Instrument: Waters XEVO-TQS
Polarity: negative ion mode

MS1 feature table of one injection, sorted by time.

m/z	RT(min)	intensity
61.058	1.19	1.8e6
95.257	1.19	1.6e6
194.517	1.19	1.5e6
338.781	1.19	7.6e5
339.357	1.22	1.0e6
297.034	1.26	8.9e5
169.094	1.29	9.2e5
194.581	1.29	7.8e5
847.882	1.33	8.3e5
194.837	1.36	1.6e6
194.709	1.36	1.3e6
324.630	1.36	8.0e5
339.421	1.39	1.2e6
339.293	1.39	7.6e5
283.459	1.43	1.0e6
254.965	1.43	8.0e5
310.800	1.46	2.1e6
195.029	1.46	1.2e6
172.809	1.46	1.1e6
94.809	1.50	2.0e6
190.931	1.50	1.1e6
767.091	1.50	9.7e5
255.093	1.50	9.0e5
325.527	1.53	2.2e6
283.267	1.53	8.7e5
310.864	1.56	1.7e6
230.056	1.56	1.5e6
94.489	1.56	9.4e5
224.805	1.56	7.5e5
365.032	1.56	5.9e5
225.061	1.60	1.4e6
225.189	1.60	1.3e6
224.997	1.60	1.1e6
95.321	1.60	8.9e5
116.839	1.60	6.5e5
148.154	1.63	1.8e6
229.928	1.63	1.6e6
96.986	1.63	1.2e6
228.775	1.63	1.1e6
172.680	1.63	5.4e5
194.901	1.67	9.3e5
297.290	1.67	9.1e5
313.041	1.67	7.5e5
227.751	1.70	6.5e6
227.879	1.70	6.1e6
227.943	1.70	6.0e6
228.135	1.70	5.9e6
227.687	1.70	5.8e6
228.071	1.70	5.6e6
228.263	1.70	4.3e6
148.090	1.70	2.3e6
148.282	1.70	2.0e6
147.514	1.70	2.0e6
148.026	1.70	1.8e6
147.834	1.70	1.8e6
148.218	1.70	1.6e6
147.706	1.70	1.3e6
172.616	1.70	1.3e6
339.101	1.70	1.2e6
61.251	1.70	8.1e5
194.709	1.70	7.9e5
227.815	1.73	7.1e6
227.623	1.73	5.4e6
228.199	1.73	4.6e6
227.495	1.73	3.6e6
147.898	1.73	2.7e6
228.327	1.73	2.6e6
147.770	1.73	2.5e6
147.642	1.73	2.2e6
147.578	1.73	2.1e6
230.120	1.73	1.4e6
229.096	1.73	1.3e6
135.859	1.73	9.9e5
147.450	1.73	9.4e5
229.160	1.73	8.5e5
228.007	1.77	5.4e6
228.391	1.77	2.0e6
147.962	1.77	1.8e6
148.346	1.77	1.6e6
60.738	1.77	1.5e6
338.781	1.77	6.1e5
60.866	1.80	1.2e6
136.115	1.80	9.0e5
227.559	1.84	3.7e6
312.721	1.84	1.7e6
311.440	1.84	1.6e6
60.930	1.84	1.5e6
297.226	1.84	1.5e6
60.546	1.84	1.4e6
255.285	1.87	8.8e5
173.129	1.87	6.4e5
190.547	1.90	1.2e6
206.876	1.94	2.1e6
207.196	1.94	1.8e6
206.812	1.94	1.5e6
206.940	1.94	1.4e6
134.834	1.94	1.3e6
311.376	1.94	1.3e6
311.056	1.97	2.3e6
324.695	1.97	2.1e6
